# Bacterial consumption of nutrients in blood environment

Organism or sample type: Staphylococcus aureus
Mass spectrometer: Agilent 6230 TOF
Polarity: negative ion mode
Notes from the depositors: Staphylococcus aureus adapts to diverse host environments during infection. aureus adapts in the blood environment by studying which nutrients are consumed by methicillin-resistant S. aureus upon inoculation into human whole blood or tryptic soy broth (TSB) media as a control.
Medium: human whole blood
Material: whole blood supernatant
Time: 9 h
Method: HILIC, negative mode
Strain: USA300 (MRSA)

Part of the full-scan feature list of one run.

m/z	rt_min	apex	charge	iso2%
454.856	23.30	6.8e3	-	-
436.882	23.32	6.9e3	-	-
336.916	23.32	6.2e3	-	-
252.932	23.34	6.4e3	-	-
155.005	23.35	2.8e4	-	-
216.934	23.37	1.4e4	-	-
440.881	23.37	9.6e3	-	-
352.917	23.37	8.1e3	-	-
212.955	23.39	1.3e4	-	-
284.941	23.40	8.0e3	-	-
209.933	23.42	1.9e4	-	-
294.946	23.44	7.4e3	-	-
456.875	23.44	6.3e3	-	-
444.889	23.45	8.4e3	-	-
424.889	23.45	6.8e3	-	-
490.878	23.49	8.8e3	-	-
460.868	23.49	8.7e3	-	-
222.951	23.49	6.7e3	-	-
498.845	23.49	6.0e3	-	-
1038.018	23.52	7.8e3	-	-
505.873	23.52	6.2e3	-	-
290.998	23.52	6.2e3	-	-
155.005	23.54	2.9e4	-	-
212.954	23.54	1.3e4	-	-
538.828	23.54	6.2e3	-	-
145.047	23.54	6.1e3	-	-
440.880	23.55	9.0e3	-	-
234.918	23.55	8.7e3	-	-
468.869	23.55	6.1e3	-	-
338.903	23.55	6.0e3	-	-
211.958	23.57	1.1e4	-	-
90.136	23.59	1.4e4	-	-
294.896	23.59	8.1e3	-	-
206.956	23.59	6.7e3	-	-
548.835	23.59	6.1e3	-	-
446.877	23.60	6.7e3	-	-
354.924	23.62	8.7e3	-	-
211.955	23.64	1.0e4	-	-
1038.001	23.65	8.5e3	-	-
422.854	23.65	7.0e3	-	-
212.959	23.70	1.6e4	-	-
284.946	23.70	7.3e3	-	-
482.857	23.70	6.2e3	-	-
90.125	23.75	1.4e4	-	-
155.005	23.77	2.8e4	-	-
294.897	23.77	8.1e3	-	-
195.935	23.77	6.5e3	-	-
294.946	23.80	8.1e3	-	-
400.894	23.85	6.2e3	-	-
444.893	23.87	8.7e3	-	-
268.969	23.87	6.0e3	-	-
233.924	23.89	6.1e3	-	-
